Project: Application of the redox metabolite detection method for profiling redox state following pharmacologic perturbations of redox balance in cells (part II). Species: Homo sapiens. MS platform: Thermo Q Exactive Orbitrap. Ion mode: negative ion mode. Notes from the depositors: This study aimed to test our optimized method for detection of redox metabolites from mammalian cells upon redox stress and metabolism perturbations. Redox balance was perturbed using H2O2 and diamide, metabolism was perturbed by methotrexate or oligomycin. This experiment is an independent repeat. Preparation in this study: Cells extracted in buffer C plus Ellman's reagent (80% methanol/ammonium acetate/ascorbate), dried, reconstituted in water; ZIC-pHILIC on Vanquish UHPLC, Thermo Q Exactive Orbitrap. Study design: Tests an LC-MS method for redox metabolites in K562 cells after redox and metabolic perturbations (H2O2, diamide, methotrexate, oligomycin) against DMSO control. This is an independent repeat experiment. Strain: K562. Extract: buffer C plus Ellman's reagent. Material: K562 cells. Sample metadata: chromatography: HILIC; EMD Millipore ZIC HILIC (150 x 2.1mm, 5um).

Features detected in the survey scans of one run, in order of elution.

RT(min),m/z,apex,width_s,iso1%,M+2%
5.97,208.986,1.5e5,26,-,-
5.97,110.025,8.8e4,39,-,-
5.97,261.062,7.2e4,12,-,-
5.97,107.991,6.2e4,19,-,-
5.97,199.991,5.8e4,9,-,-
6.00,112.988,5.6e5,9,-,-
6.00,90.971,1.0e5,39,-,-
6.00,166.023,8.4e4,32,-,-
6.00,89.015,6.9e4,9,-,-
6.04,99.009,9.5e5,11,-,-
6.04,118.005,2.4e5,102,-,-
6.04,112.052,1.3e5,41,-,-
6.04,322.060,1.2e5,15,-,-
6.04,612.949,8.3e4,18,44,-
6.04,185.155,8.1e4,32,-,-
6.04,222.982,7.0e4,7,-,-
6.04,415.010,6.9e4,21,-,-
6.06,226.997,6.1e5,23,11,38
6.08,135.971,4.1e5,177,-,-
6.08,429.153,2.3e5,18,-,-
6.08,377.100,1.0e5,11,6,-
6.08,287.008,9.4e4,18,-,-
6.08,188.037,7.1e4,13,-,-
6.08,137.036,6.7e4,22,-,-
6.08,72.993,6.6e4,30,-,-
6.08,152.003,6.5e4,28,-,-
6.11,225.065,3.3e5,18,15,-
6.11,154.058,3.2e5,19,-,-
6.11,608.975,2.2e5,21,-,-
6.11,399.082,1.6e5,13,37,-
6.11,340.071,1.6e5,16,-,-
6.11,115.004,1.0e5,28,-,-
6.11,643.022,1.0e5,17,49,-
6.11,191.039,1.0e5,22,-,-
6.11,390.050,8.9e4,9,-,-
6.11,179.989,8.4e4,24,-,-
6.11,344.043,6.5e4,12,-,-
6.11,355.092,6.1e4,13,-,-
6.11,414.171,6.0e4,14,-,-
6.13,364.053,2.1e5,16,-,-
